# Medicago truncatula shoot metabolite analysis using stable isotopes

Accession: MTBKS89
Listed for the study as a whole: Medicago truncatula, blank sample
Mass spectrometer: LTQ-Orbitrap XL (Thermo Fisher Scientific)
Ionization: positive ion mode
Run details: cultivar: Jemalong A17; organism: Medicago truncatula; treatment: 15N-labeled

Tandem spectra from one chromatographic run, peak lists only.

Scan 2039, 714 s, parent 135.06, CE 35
mz_array = np.array([89.06, 106.93, 116.96])
intensity_array = np.array([100, 10, 13])

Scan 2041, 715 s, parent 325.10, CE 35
mz_array = np.array([159.04, 176.98, 195.04, 235.11, 307.11])
intensity_array = np.array([5, 13, 100, 4, 11])

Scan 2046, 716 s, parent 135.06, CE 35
mz_array = np.array([88.94, 106.98, 116.94])
intensity_array = np.array([100, 8, 14])

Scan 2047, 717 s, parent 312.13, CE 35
mz_array = np.array([133.00, 162.93, 259.07, 293.44, 294.87])
intensity_array = np.array([8, 6, 4, 4, 100])

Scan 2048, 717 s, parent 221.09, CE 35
mz_array = np.array([177.06, 205.13])
intensity_array = np.array([100, 8])

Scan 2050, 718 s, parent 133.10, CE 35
mz_array = np.array([86.17, 87.07, 87.99])
intensity_array = np.array([22, 100, 5])

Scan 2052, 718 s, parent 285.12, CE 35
mz_array = np.array([120.08, 135.11, 150.13, 151.11, 165.09, 166.09, 184.19, 267.11])
intensity_array = np.array([7, 3, 5, 22, 17, 100, 5, 12])

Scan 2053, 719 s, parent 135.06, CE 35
mz_array = np.array([87.06, 88.17, 89.00, 106.97, 116.96])
intensity_array = np.array([6, 4, 100, 8, 14])

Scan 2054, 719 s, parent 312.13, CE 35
mz_array = np.array([132.97, 163.10, 259.05, 294.33, 294.97])
intensity_array = np.array([8, 5, 6, 24, 100])

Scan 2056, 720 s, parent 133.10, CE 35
mz_array = np.array([86.06, 87.08, 88.03])
intensity_array = np.array([19, 100, 4])

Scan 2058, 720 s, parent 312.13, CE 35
mz_array = np.array([133.10, 162.95, 259.07, 294.13, 294.92])
intensity_array = np.array([8, 6, 4, 14, 100])

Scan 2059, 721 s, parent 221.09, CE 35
mz_array = np.array([177.06, 205.11])
intensity_array = np.array([100, 10])

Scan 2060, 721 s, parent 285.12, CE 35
mz_array = np.array([120.09, 135.03, 150.01, 151.04, 165.09, 166.13, 184.14, 267.12])
intensity_array = np.array([7, 4, 6, 22, 23, 100, 7, 15])

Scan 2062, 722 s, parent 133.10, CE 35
mz_array = np.array([86.13, 87.01, 87.97])
intensity_array = np.array([22, 100, 5])

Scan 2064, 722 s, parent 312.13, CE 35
mz_array = np.array([133.06, 163.13, 259.09, 294.89])
intensity_array = np.array([8, 5, 3, 100])

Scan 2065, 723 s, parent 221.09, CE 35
mz_array = np.array([177.07, 205.08])
intensity_array = np.array([100, 11])

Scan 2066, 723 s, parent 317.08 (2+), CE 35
mz_array = np.array([131.07, 137.17, 155.05, 185.11, 242.95, 251.85, 271.10, 275.83, 278.95, 284.92, 287.16, 298.57, 299.26, 307.98, 372.16, 373.22, 502.19, 503.25])
intensity_array = np.array([77, 18, 36, 100, 16, 58, 19, 13, 12, 24, 8, 10, 34, 47, 27, 66, 20, 35])

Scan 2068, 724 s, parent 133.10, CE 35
mz_array = np.array([86.18, 87.03, 88.01])
intensity_array = np.array([24, 100, 3])

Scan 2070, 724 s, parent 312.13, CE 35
mz_array = np.array([133.11, 162.93, 259.07, 294.89])
intensity_array = np.array([7, 5, 3, 100])

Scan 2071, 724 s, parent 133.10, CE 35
mz_array = np.array([87.14, 88.01])
intensity_array = np.array([21, 100])

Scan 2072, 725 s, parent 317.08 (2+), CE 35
mz_array = np.array([130.04, 131.03, 155.06, 185.04, 242.53, 251.89, 271.05, 275.95, 278.93, 284.81, 299.08, 307.99, 308.77, 372.12, 373.18, 374.23, 502.18, 503.14])
intensity_array = np.array([12, 100, 46, 88, 11, 75, 14, 22, 15, 54, 56, 91, 15, 65, 84, 12, 29, 70])

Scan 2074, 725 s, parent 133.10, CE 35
mz_array = np.array([86.12, 87.02, 88.03])
intensity_array = np.array([20, 100, 4])

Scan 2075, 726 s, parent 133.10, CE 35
mz_array = np.array([87.12, 88.02])
intensity_array = np.array([20, 100])

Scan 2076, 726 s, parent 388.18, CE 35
mz_array = np.array([122.12, 144.97, 163.09, 208.88, 324.93, 344.28, 370.68])
intensity_array = np.array([5, 12, 25, 100, 48, 72, 27])

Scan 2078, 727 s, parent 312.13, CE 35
mz_array = np.array([133.15, 150.22, 163.07, 258.91, 294.22, 294.93])
intensity_array = np.array([8, 6, 6, 6, 19, 100])

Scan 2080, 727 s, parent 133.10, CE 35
mz_array = np.array([86.13, 87.09, 87.99])
intensity_array = np.array([21, 100, 3])

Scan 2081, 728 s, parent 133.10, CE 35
mz_array = np.array([87.06, 87.98])
intensity_array = np.array([22, 100])

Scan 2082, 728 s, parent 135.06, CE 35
mz_array = np.array([75.00, 87.05, 88.33, 89.06, 107.02, 116.99, 123.25])
intensity_array = np.array([6, 21, 9, 100, 5, 14, 4])

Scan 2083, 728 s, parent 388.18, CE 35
mz_array = np.array([122.11, 145.01, 162.97, 208.94, 302.29, 324.95, 344.23, 370.22, 370.92])
intensity_array = np.array([7, 6, 15, 44, 6, 20, 100, 7, 13])

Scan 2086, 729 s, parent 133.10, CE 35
mz_array = np.array([86.12, 87.03, 88.01])
intensity_array = np.array([22, 100, 5])

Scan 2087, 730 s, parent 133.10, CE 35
mz_array = np.array([87.13, 88.06])
intensity_array = np.array([26, 100])

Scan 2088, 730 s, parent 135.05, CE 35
mz_array = np.array([87.07, 88.92, 106.97, 112.58, 114.23, 116.94, 123.18])
intensity_array = np.array([18, 100, 5, 3, 5, 13, 5])

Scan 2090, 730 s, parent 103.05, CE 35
mz_array = np.array([59.92, 75.06, 81.79, 84.96, 86.09, 90.68])
intensity_array = np.array([60, 100, 33, 28, 3, 23])

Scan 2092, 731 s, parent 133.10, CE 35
mz_array = np.array([86.12, 87.04, 87.98])
intensity_array = np.array([20, 100, 4])

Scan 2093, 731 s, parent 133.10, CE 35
mz_array = np.array([87.13, 88.04])
intensity_array = np.array([23, 100])

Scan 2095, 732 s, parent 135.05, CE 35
mz_array = np.array([87.08, 88.92, 107.11, 114.27, 117.05, 123.19])
intensity_array = np.array([10, 100, 5, 5, 12, 5])

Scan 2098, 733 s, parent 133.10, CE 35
mz_array = np.array([86.14, 87.05, 88.09])
intensity_array = np.array([19, 100, 4])

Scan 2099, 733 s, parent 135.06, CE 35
mz_array = np.array([87.03, 88.98, 106.97, 114.22, 116.98, 123.15])
intensity_array = np.array([7, 100, 5, 5, 12, 5])

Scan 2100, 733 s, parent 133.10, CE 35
mz_array = np.array([87.04, 87.99, 116.03])
intensity_array = np.array([18, 100, 4])

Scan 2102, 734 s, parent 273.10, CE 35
mz_array = np.array([123.01, 141.07, 152.10, 183.04, 185.13, 213.18, 214.19, 227.13, 229.22, 231.30, 232.06, 243.03, 244.53, 245.25, 255.08, 256.03, 263.86, 272.85])
intensity_array = np.array([8, 100, 7, 13, 10, 13, 7, 64, 21, 10, 9, 9, 9, 18, 76, 13, 15, 12])

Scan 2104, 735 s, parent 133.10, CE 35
mz_array = np.array([86.04, 87.02, 87.98])
intensity_array = np.array([17, 100, 5])

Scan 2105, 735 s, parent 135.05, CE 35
mz_array = np.array([87.03, 88.91, 107.09, 114.19, 117.00, 123.12])
intensity_array = np.array([5, 100, 5, 5, 14, 5])

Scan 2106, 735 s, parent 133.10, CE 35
mz_array = np.array([87.01, 87.96, 113.46, 115.96, 122.45])
intensity_array = np.array([14, 100, 4, 5, 5])

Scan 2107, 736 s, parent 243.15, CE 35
mz_array = np.array([85.04, 99.08, 129.09, 145.14, 169.12, 196.21, 197.14, 215.28, 225.13, 226.14])
intensity_array = np.array([19, 3, 25, 15, 4, 5, 100, 5, 14, 3])

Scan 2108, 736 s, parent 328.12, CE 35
mz_array = np.array([166.12, 248.99, 293.08, 309.28, 310.74])
intensity_array = np.array([40, 84, 29, 3, 100])

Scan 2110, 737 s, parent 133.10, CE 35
mz_array = np.array([86.14, 87.05, 87.98])
intensity_array = np.array([20, 100, 7])

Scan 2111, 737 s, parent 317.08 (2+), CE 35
mz_array = np.array([130.00, 131.03, 242.90, 251.97, 275.87, 278.65, 279.37, 284.93, 299.15, 307.95, 372.26, 373.21, 374.28, 413.12, 502.16, 503.17, 504.15, 543.24])
intensity_array = np.array([12, 100, 19, 74, 9, 9, 13, 40, 6, 94, 50, 96, 10, 6, 33, 63, 6, 7])

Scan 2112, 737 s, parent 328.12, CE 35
mz_array = np.array([166.12, 248.98, 293.02, 309.46, 310.81])
intensity_array = np.array([32, 76, 31, 4, 100])

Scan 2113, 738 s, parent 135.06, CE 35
mz_array = np.array([88.94, 107.01, 114.15, 116.90, 123.02])
intensity_array = np.array([100, 7, 5, 12, 6])

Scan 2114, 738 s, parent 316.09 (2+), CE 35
mz_array = np.array([130.02, 131.08, 242.01, 242.63, 251.05, 251.67, 278.44, 284.02, 284.71, 307.39, 308.28, 371.15, 372.12, 373.16, 500.16, 501.20, 502.16, 542.28])
intensity_array = np.array([33, 85, 12, 9, 49, 39, 16, 15, 29, 100, 10, 49, 99, 31, 12, 44, 72, 10])

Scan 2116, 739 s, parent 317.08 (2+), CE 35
mz_array = np.array([130.17, 131.00, 242.86, 251.05, 251.96, 278.42, 279.24, 284.94, 307.52, 308.32, 371.14, 372.13, 373.18, 374.22, 501.33, 502.20, 503.20, 504.19])
intensity_array = np.array([22, 100, 17, 15, 56, 11, 13, 38, 48, 55, 13, 49, 92, 12, 20, 29, 40, 13])

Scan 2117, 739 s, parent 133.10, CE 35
mz_array = np.array([87.01])
intensity_array = np.array([100])

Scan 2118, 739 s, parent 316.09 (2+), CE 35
mz_array = np.array([130.05, 131.03, 242.32, 251.35, 275.57, 278.46, 284.39, 307.08, 307.71, 308.32, 370.36, 371.18, 372.21, 373.19, 500.41, 501.32, 502.17, 503.15])
intensity_array = np.array([28, 89, 20, 82, 10, 16, 38, 48, 58, 8, 10, 40, 100, 33, 11, 39, 52, 8])

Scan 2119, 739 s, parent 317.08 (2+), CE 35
mz_array = np.array([130.97, 132.04, 243.10, 252.20, 276.03, 279.06, 285.06, 285.67, 308.27, 372.40, 373.19, 374.19, 413.19, 502.11, 503.15, 504.22, 543.21, 557.34])
intensity_array = np.array([100, 8, 15, 80, 7, 14, 32, 9, 87, 27, 91, 23, 8, 13, 76, 18, 10, 7])

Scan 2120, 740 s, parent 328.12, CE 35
mz_array = np.array([166.12, 248.97, 275.06, 293.03, 310.14, 310.82])
intensity_array = np.array([10, 64, 3, 38, 14, 100])

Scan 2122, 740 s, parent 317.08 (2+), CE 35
mz_array = np.array([129.94, 131.01, 243.22, 251.46, 252.24, 278.90, 284.92, 307.06, 308.02, 308.90, 371.31, 372.23, 373.20, 374.29, 501.26, 502.39, 503.23, 504.16])
intensity_array = np.array([14, 100, 15, 41, 39, 20, 26, 19, 75, 20, 18, 52, 74, 15, 16, 38, 34, 12])

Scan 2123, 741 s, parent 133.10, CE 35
mz_array = np.array([87.03])
intensity_array = np.array([100])

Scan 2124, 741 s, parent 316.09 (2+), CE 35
mz_array = np.array([130.12, 131.12, 242.38, 251.07, 251.74, 278.46, 284.00, 284.76, 307.03, 307.81, 370.46, 371.25, 372.16, 373.21, 500.14, 501.16, 502.20, 503.10])
intensity_array = np.array([38, 99, 22, 43, 49, 19, 29, 28, 52, 59, 12, 55, 100, 34, 14, 40, 69, 15])

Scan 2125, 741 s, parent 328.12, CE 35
mz_array = np.array([166.13, 249.00, 275.08, 293.05, 309.57, 310.77])
intensity_array = np.array([3, 40, 4, 36, 3, 100])

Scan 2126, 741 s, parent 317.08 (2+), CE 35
mz_array = np.array([130.05, 131.02, 132.07, 243.03, 252.14, 276.32, 279.10, 285.10, 285.77, 299.22, 308.28, 372.22, 373.16, 374.14, 502.09, 503.21, 504.27, 543.09])
intensity_array = np.array([7, 97, 8, 14, 75, 7, 16, 29, 9, 8, 83, 22, 100, 21, 14, 77, 15, 11])

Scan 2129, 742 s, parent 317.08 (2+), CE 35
mz_array = np.array([130.10, 131.04, 242.59, 243.36, 251.92, 275.91, 279.02, 284.90, 299.01, 307.89, 308.76, 372.25, 373.14, 374.23, 502.20, 503.25, 504.21, 543.25])
intensity_array = np.array([13, 100, 9, 11, 82, 10, 18, 39, 8, 95, 7, 43, 85, 10, 39, 58, 7, 8])

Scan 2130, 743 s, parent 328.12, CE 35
mz_array = np.array([248.97, 275.09, 293.01, 310.91])
intensity_array = np.array([23, 5, 42, 100])

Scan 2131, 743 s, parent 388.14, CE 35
mz_array = np.array([122.14, 302.31, 344.21])
intensity_array = np.array([5, 5, 100])

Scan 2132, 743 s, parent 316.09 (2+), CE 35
mz_array = np.array([130.05, 131.10, 242.14, 242.77, 251.27, 269.93, 278.08, 284.04, 284.79, 298.25, 307.01, 307.68, 371.29, 372.20, 373.22, 500.33, 501.17, 502.18])
intensity_array = np.array([38, 100, 13, 16, 99, 10, 13, 30, 27, 21, 77, 51, 64, 93, 31, 20, 57, 65])

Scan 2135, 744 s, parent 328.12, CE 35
mz_array = np.array([249.09, 275.17, 293.00, 310.90])
intensity_array = np.array([9, 6, 41, 100])

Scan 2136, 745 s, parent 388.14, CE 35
mz_array = np.array([122.03, 302.28, 344.26])
intensity_array = np.array([6, 5, 100])

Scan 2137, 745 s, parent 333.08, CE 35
mz_array = np.array([171.09, 247.10, 271.18, 289.14])
intensity_array = np.array([4, 5, 6, 100])

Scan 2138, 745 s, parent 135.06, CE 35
mz_array = np.array([87.04, 88.98, 107.10, 112.55, 114.07, 116.92, 126.48])
intensity_array = np.array([4, 100, 5, 8, 4, 14, 4])

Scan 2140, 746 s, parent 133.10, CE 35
mz_array = np.array([86.07, 87.06, 88.08])
intensity_array = np.array([18, 100, 5])

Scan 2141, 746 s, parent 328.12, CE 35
mz_array = np.array([249.08, 275.19, 293.06, 310.88])
intensity_array = np.array([4, 6, 42, 100])

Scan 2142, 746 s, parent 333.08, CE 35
mz_array = np.array([171.12, 247.15, 271.21, 289.15])
intensity_array = np.array([3, 5, 6, 100])

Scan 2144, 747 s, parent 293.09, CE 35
mz_array = np.array([126.96, 179.17, 231.00, 247.16, 257.01, 275.09])
intensity_array = np.array([4, 4, 11, 10, 4, 100])

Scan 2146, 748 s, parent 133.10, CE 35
mz_array = np.array([86.12, 87.05, 87.97])
intensity_array = np.array([19, 100, 5])

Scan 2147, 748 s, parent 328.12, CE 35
mz_array = np.array([249.21, 275.22, 292.95, 310.91])
intensity_array = np.array([4, 6, 40, 100])
